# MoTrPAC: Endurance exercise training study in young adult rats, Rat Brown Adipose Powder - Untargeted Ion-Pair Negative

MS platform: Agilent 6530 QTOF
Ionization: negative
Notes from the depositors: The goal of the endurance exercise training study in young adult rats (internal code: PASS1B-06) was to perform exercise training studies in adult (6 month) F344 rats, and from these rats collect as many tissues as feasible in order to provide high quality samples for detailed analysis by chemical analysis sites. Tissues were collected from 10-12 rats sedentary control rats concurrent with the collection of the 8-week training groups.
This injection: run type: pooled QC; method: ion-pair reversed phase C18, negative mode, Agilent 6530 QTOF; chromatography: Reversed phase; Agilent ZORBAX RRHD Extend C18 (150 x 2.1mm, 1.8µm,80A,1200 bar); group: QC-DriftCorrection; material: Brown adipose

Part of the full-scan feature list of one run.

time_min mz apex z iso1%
1.33 367.105 4.2e4 1 16
1.33 648.285 3.1e4 1 29
1.33 452.138 3.0e4 - -
1.33 386.146 2.3e4 - -
1.33 517.216 2.2e4 - -
1.33 427.127 1.8e4 1 19
1.33 392.200 1.4e4 - -
1.33 261.131 1.3e4 - -
1.33 654.340 1.2e4 - -
1.35 595.316 3.0e4 - -
1.35 397.116 2.2e4 - -
1.37 228.082 3.7e4 - -
1.37 125.018 2.9e4 - -
1.37 353.096 2.3e4 - -
1.38 457.170 2.0e4 - -
1.38 173.094 1.4e4 - -
1.40 255.111 2.3e4 - -
1.40 369.101 1.8e4 - -
1.42 140.013 5.6e4 - -
1.42 116.073 4.0e4 1 7
1.42 242.080 2.1e4 - -
1.42 323.079 2.0e4 1 10
1.42 78.960 1.9e4 - -
1.60 303.013 1.3e4 1 20
1.73 111.020 2.2e4 1 8
1.80 148.044 2.5e4 1 9
1.80 306.033 1.7e4 1 11
1.82 319.077 1.6e4 - -
1.82 226.083 1.6e4 1 12
1.82 230.047 1.6e4 1 14
1.82 375.135 1.6e4 1 18
1.93 299.007 1.7e4 - -
1.98 234.976 1.9e4 1 11
2.00 141.017 1.8e4 - -
2.00 463.013 1.3e4 - -
2.03 381.010 1.6e4 1 17
2.05 217.003 3.4e4 - -
2.18 383.124 1.4e4 - -
2.20 180.067 5.1e4 1 11
2.20 333.143 2.1e4 1 20
2.22 283.164 2.3e4 - -
2.27 151.026 5.0e4 1 7
2.32 370.080 1.4e4 - -
2.35 288.077 2.2e4 1 14
2.35 441.153 1.7e4 1 25
2.37 447.172 1.3e4 - -
2.38 436.242 3.8e4 1 20
2.38 430.223 3.5e4 1 26
2.38 289.184 2.9e4 1 9
2.38 359.150 2.7e4 1 16
2.38 589.319 2.2e4 1 23
2.38 130.945 2.0e4 - -
2.38 512.227 1.9e4 1 23
2.38 377.123 1.4e4 1 23
2.38 530.199 1.4e4 1 26
2.40 980.016 5.1e5 1 22
2.40 1037.930 1.4e5 1 32
2.40 283.164 7.8e4 1 15
2.40 243.063 7.5e4 1 13
2.40 374.157 7.3e4 1 18
2.40 130.088 5.2e4 1 9
2.40 982.991 3.4e4 1 18
2.40 1051.945 3.0e4 1 33
2.40 365.169 2.1e4 1 15
2.40 583.300 2.1e4 1 27
2.40 448.196 1.8e4 1 32
2.40 518.246 1.8e4 1 18
2.40 601.272 1.6e4 1 30
2.40 380.177 1.4e4 1 12
2.40 442.262 1.4e4 1 17
2.42 396.139 1.5e4 - -
2.43 116.929 1.2e5 - -
2.43 212.091 2.2e4 1 11
2.45 117.929 1.4e4 - -
2.52 299.006 1.5e4 - -
2.53 141.017 1.5e4 - -
2.55 381.009 1.3e4 1 16
2.58 217.003 3.0e4 1 9
2.58 216.854 1.2e4 - -
3.63 267.074 1.9e4 1 15
3.75 183.971 2.0e4 1 19
3.76 245.971 2.0e4 1 21
3.76 331.046 1.9e4 1 12
3.78 315.081 3.3e4 - -
3.81 146.046 4.4e4 1 7
3.86 116.929 3.5e4 1 12
3.86 267.074 1.3e4 1 18
4.01 217.003 1.7e4 1 11
4.10 980.016 3.0e5 1 22
4.10 1037.930 8.1e4 1 34
4.10 1051.945 1.9e4 1 32
4.10 1079.940 1.6e4 1 29
4.16 158.939 1.3e4 - -
4.40 167.021 2.5e4 1 7
4.41 183.016 1.6e4 - -
4.69 116.929 2.0e4 - -
4.69 164.072 1.7e4 1 13
4.96 547.121 6.3e4 1 21
4.96 605.036 1.6e4 1 36
4.98 487.100 5.3e4 1 17
4.98 428.026 1.7e4 1 13
5.08 217.003 1.4e4 - -
5.18 425.081 2.3e4 1 34
5.29 445.053 9.4e4 1 15
5.39 333.060 4.4e4 1 12
5.53 291.989 1.3e4 - -
5.56 273.039 1.2e5 1 8
5.56 547.085 7.1e4 1 18
5.56 372.965 2.7e4 1 25
5.56 569.066 1.6e4 - -
5.59 158.939 1.6e4 - -
5.68 142.999 3.1e4 1 7
5.68 435.959 2.6e4 1 19
5.69 173.010 7.1e4 1 10
5.69 347.026 1.9e4 1 18
5.69 129.020 1.6e4 - -
5.69 493.018 1.5e4 1 26
5.71 134.048 8.9e4 1 8
5.71 440.106 8.7e4 1 20
5.71 326.111 6.0e4 1 14
5.71 266.090 3.2e4 1 17
5.71 511.029 2.9e4 1 23
5.71 439.044 2.0e4 1 22
5.71 586.098 1.5e4 1 35
5.71 533.187 1.4e4 1 22
5.81 980.017 4.2e5 1 22
5.81 1051.946 3.5e4 1 29
5.81 1037.931 2.7e4 1 32
5.81 955.972 2.1e4 - -
5.81 1079.942 1.7e4 - -
5.81 965.999 1.4e4 - -
5.86 59.015 1.9e4 - -
5.88 310.203 1.9e4 1 23
5.91 491.094 1.4e4 - -
5.91 344.969 1.3e4 1 14
5.93 245.044 8.5e4 1 8
5.93 191.021 3.1e4 1 7
5.94 298.025 4.1e4 1 11
5.94 639.766 3.8e4 - -
5.94 541.789 2.0e4 - -
5.94 443.813 1.6e4 1 16
5.94 316.035 1.2e4 1 16
5.96 194.948 1.0e5 - -
5.96 96.971 8.3e4 - -
5.96 176.937 4.7e4 - -
5.96 292.924 4.0e4 - -
5.96 78.961 2.8e4 - -
5.96 624.802 1.5e4 - -
5.96 488.878 1.4e4 - -
5.98 390.901 2.3e4 - -
5.98 412.883 2.1e4 - -
5.99 314.906 2.6e4 - -
5.99 526.825 1.7e4 - -
6.01 532.842 1.5e4 - -
6.01 630.818 1.3e4 - -
6.01 744.760 1.2e4 - -
6.03 955.972 1.5e4 - -
6.04 134.895 1.7e5 - -
6.04 136.892 5.6e4 - -
6.06 135.895 1.9e4 - -
6.27 519.053 5.5e5 1 14
6.27 779.082 5.0e4 1 23
6.27 1061.093 4.7e4 1 28
6.27 96.970 1.6e4 - -
6.27 358.948 1.4e4 - -
6.29 259.023 1.3e5 1 9
6.29 801.064 6.7e4 1 22
6.29 541.035 4.2e4 1 13
6.29 357.000 2.0e4 1 10
6.29 639.011 1.6e4 1 20
6.29 1083.075 1.4e4 1 34
6.44 307.035 1.5e4 1 16
6.46 371.036 2.1e4 - -
6.46 89.025 1.8e4 1 8
6.46 201.038 1.4e4 1 10
6.57 289.033 1.7e4 1 10
6.57 549.063 1.6e4 1 17
6.59 519.053 8.8e4 1 13
6.59 525.073 3.0e4 1 11
6.59 541.035 2.7e4 1 19
6.61 259.023 1.0e5 1 7
6.61 96.970 2.5e4 - -
6.61 358.948 2.4e4 1 19
6.61 265.043 1.6e4 - -
6.62 485.094 1.7e4 1 23
6.64 203.083 4.6e4 1 15
6.64 285.086 1.2e4 - -
6.66 116.929 2.1e4 1 11
6.66 217.003 1.5e4 - -
6.66 249.055 1.2e4 - -
6.69 453.019 2.2e4 1 11
6.71 462.978 1.7e4 - -
6.72 431.037 1.0e5 1 12
6.72 625.032 2.8e4 1 14
6.74 365.003 9.8e4 1 8
6.74 797.045 2.0e4 1 17
6.74 440.990 1.7e4 1 9
6.74 724.996 1.4e4 1 17
6.74 991.041 1.4e4 1 27
6.74 300.047 1.3e4 - -
6.76 343.021 1.1e6 1 8
6.76 171.007 5.4e5 1 4
6.76 537.016 1.5e5 1 11
6.76 709.029 8.5e4 1 14
6.76 78.960 6.8e4 - -
6.76 515.034 4.3e4 - -
6.76 903.025 3.9e4 1 21
6.76 731.012 2.5e4 1 16
6.76 1091.004 2.1e4 1 36
6.76 897.008 2.0e4 1 22
6.76 472.063 1.7e4 1 21
6.76 558.998 1.7e4 1 13
6.76 1097.020 1.4e4 1 27
6.76 1075.037 1.4e4 1 23
6.76 1069.021 1.3e4 1 28
6.76 570.954 1.3e4 1 18
6.76 398.940 1.2e4 1 11
6.76 918.992 1.2e4 1 20
6.77 552.983 1.9e4 - -
6.77 270.932 1.8e4 1 19
6.81 330.973 1.7e4 - -
6.81 485.014 1.4e4 - -
6.82 297.035 5.7e4 - -
6.82 103.040 2.5e4 - -
6.82 417.047 1.6e4 - -
6.87 478.014 2.4e5 - -
6.87 807.027 5.3e4 1 31
6.87 80.905 2.8e4 - -
6.87 566.016 1.8e4 - -
6.87 1136.039 1.3e4 1 43
6.87 1000.990 1.2e4 1 76
6.89 306.028 1.6e6 1 13
6.89 635.041 3.3e5 1 27
6.89 613.063 3.0e5 1 24
6.89 651.005 4.5e4 1 27
6.89 272.046 4.4e4 1 13
6.89 964.053 3.5e4 1 45
6.89 385.942 3.0e4 1 12
6.89 958.038 2.9e4 1 41
6.89 78.907 2.0e4 - -
6.89 668.974 1.7e4 1 37
6.89 733.001 1.6e4 1 24
6.91 607.036 3.4e4 1 26
6.91 657.019 3.0e4 1 29
6.91 980.016 2.3e4 1 38
6.91 672.982 1.7e4 1 31
6.91 1037.031 1.2e4 1 52
6.92 328.006 1.1e5 - -
6.92 473.026 9.2e4 1 16
6.92 405.937 5.5e4 1 27
6.92 165.992 5.4e4 - -
6.92 403.983 3.9e4 1 22
6.92 325.939 3.2e4 - -
6.92 425.966 2.0e4 1 12
6.92 729.997 1.7e4 1 30
6.92 409.996 1.3e4 - -
6.97 288.120 1.5e4 - -
7.06 116.929 1.9e4 - -
7.11 130.945 1.6e4 1 15
7.11 141.017 1.5e4 1 8
7.11 422.999 1.2e4 - -
7.12 217.004 2.8e4 - -
7.12 146.967 2.0e4 - -
7.12 381.010 1.5e4 1 15
7.12 299.007 1.4e4 1 12
7.17 834.115 2.3e4 1 33
7.19 932.633 2.3e4 2 72
7.21 662.103 1.3e6 1 27
7.21 540.055 7.4e5 1 21
7.21 993.657 2.5e5 2 82
7.21 662.604 6.5e4 - -
7.21 601.079 2.1e4 2 41
7.24 760.077 7.5e4 1 28
7.24 1004.648 3.0e4 2 74
7.24 725.097 2.6e4 1 28
7.24 762.028 2.3e4 1 41
7.26 744.105 4.7e4 1 32
7.26 684.084 4.7e4 1 24
7.26 562.036 2.3e4 1 26
7.26 644.039 1.5e4 1 23
7.26 612.070 1.5e4 2 48
7.27 747.080 1.6e4 1 27
7.31 146.967 3.3e4 - -
7.31 985.154 2.0e4 1 35
7.32 61.989 1.8e4 - -
7.34 322.045 4.9e4 1 15
7.41 423.000 1.3e4 1 16
7.42 130.945 2.1e4 - -
7.44 217.004 3.1e4 - -
7.44 116.929 1.8e4 - -
7.44 234.977 1.3e4 - -
7.52 229.012 1.6e4 - -
7.52 355.004 1.5e4 - -
7.54 350.109 1.9e4 1 22
7.62 980.017 3.7e5 1 22
7.62 982.992 1.7e5 1 20
7.62 1051.947 5.4e4 1 35
7.62 1037.930 3.0e4 1 32
7.62 955.971 2.2e4 - -
7.65 299.007 1.7e4 - -
7.65 214.182 1.6e4 1 14
7.67 381.010 1.6e4 1 15
7.69 141.018 2.0e4 1 7
7.72 423.000 1.6e4 1 16
7.74 146.967 3.2e4 - -
7.87 493.027 5.1e4 1 16
7.89 323.029 4.3e5 1 11
7.89 647.065 3.0e5 1 22
7.89 669.047 4.3e4 1 20
7.89 971.101 4.1e4 1 33
7.89 345.011 3.6e4 1 13
7.89 422.955 1.7e4 - -
7.89 421.000 1.5e4 1 17
7.90 408.007 6.8e4 1 11
7.90 993.082 2.5e4 1 36
7.90 405.032 1.3e4 1 16
7.99 671.029 3.2e4 1 25
8.00 686.039 1.5e4 1 23
8.02 347.016 2.6e5 1 14
8.02 710.049 1.8e5 1 26
8.02 695.039 1.1e5 1 22
8.02 1058.071 3.7e4 1 40
8.02 732.029 2.5e4 1 30
8.02 1080.051 2.1e4 1 43
8.02 431.988 1.8e4 1 14
8.02 1043.061 1.4e4 1 37
8.02 410.007 1.3e4 1 15
8.02 717.019 1.3e4 1 30
8.04 362.026 2.1e5 1 12
8.04 725.059 7.7e4 1 25
8.04 1073.080 4.0e4 1 41
8.04 348.062 2.4e4 1 14
8.04 1095.061 2.2e4 1 46
8.04 747.038 1.7e4 1 34
8.04 446.997 1.7e4 - -
8.04 1088.089 1.3e4 1 46
8.20 146.966 1.7e4 - -
8.34 61.989 2.2e4 - -
8.44 335.066 1.6e4 1 14
8.52 431.034 7.6e4 1 15
8.52 409.051 5.9e4 1 16
8.52 428.059 5.5e4 1 17
8.52 708.138 1.8e4 - -
8.52 444.030 1.4e4 1 18
8.54 693.120 2.0e6 1 25
8.54 346.056 1.7e6 1 13
8.54 1040.184 6.9e5 1 45
8.54 565.167 1.4e5 1 22
8.54 1062.164 1.3e5 1 39
8.54 715.101 1.0e5 1 28
8.54 445.981 8.0e4 1 24
8.54 587.149 1.5e4 1 28
8.55 218.104 3.7e4 1 15
8.55 1084.145 2.6e4 1 44
8.55 281.099 2.2e4 - -
8.55 318.029 2.1e4 1 21
8.55 437.215 1.9e4 1 23
8.55 1078.133 1.4e4 1 49
8.60 800.078 1.4e4 1 28
8.64 309.113 4.8e4 1 13
8.95 146.966 1.6e4 - -
9.05 611.146 2.1e6 1 27
9.05 633.127 1.2e5 1 28
9.05 958.208 1.6e4 1 42
9.05 711.071 1.2e4 - -
9.09 655.109 1.8e4 1 32
9.09 649.095 1.5e4 1 27
9.12 661.127 1.5e4 1 29
9.14 554.123 6.5e4 1 24
9.15 257.028 1.3e4 - -
9.17 822.181 2.9e4 1 30
9.22 1054.172 2.8e5 1 28
9.22 948.655 5.5e4 1 25
9.22 1160.192 3.6e4 1 18
9.22 1036.162 1.3e4 1 29
9.23 632.101 6.0e5 1 16
9.23 843.137 4.6e5 1 22
9.23 421.065 4.5e5 1 12
9.23 210.029 1.1e5 1 5
9.23 501.031 1.1e5 1 12
9.23 289.995 8.8e4 1 6
9.23 78.960 8.5e4 - -
9.23 1159.690 6.2e4 1 29
9.23 1054.673 4.0e4 2 192
9.23 614.090 3.4e4 1 20
9.23 96.970 3.0e4 - -
9.23 949.156 2.9e4 1 18
9.23 825.126 2.9e4 1 24
9.23 712.067 2.8e4 1 19
9.23 176.936 2.1e4 - -
9.23 192.018 1.8e4 - -
9.25 1065.164 2.0e4 1 27
9.25 1170.682 1.9e4 2 71
9.25 959.646 1.8e4 2 62
9.27 1076.154 7.0e4 1 25
9.27 865.118 6.9e4 1 26
9.27 654.082 4.4e4 1 17
9.28 1098.135 2.0e4 1 27
9.28 443.047 1.8e4 1 20
9.28 887.100 1.4e4 1 19
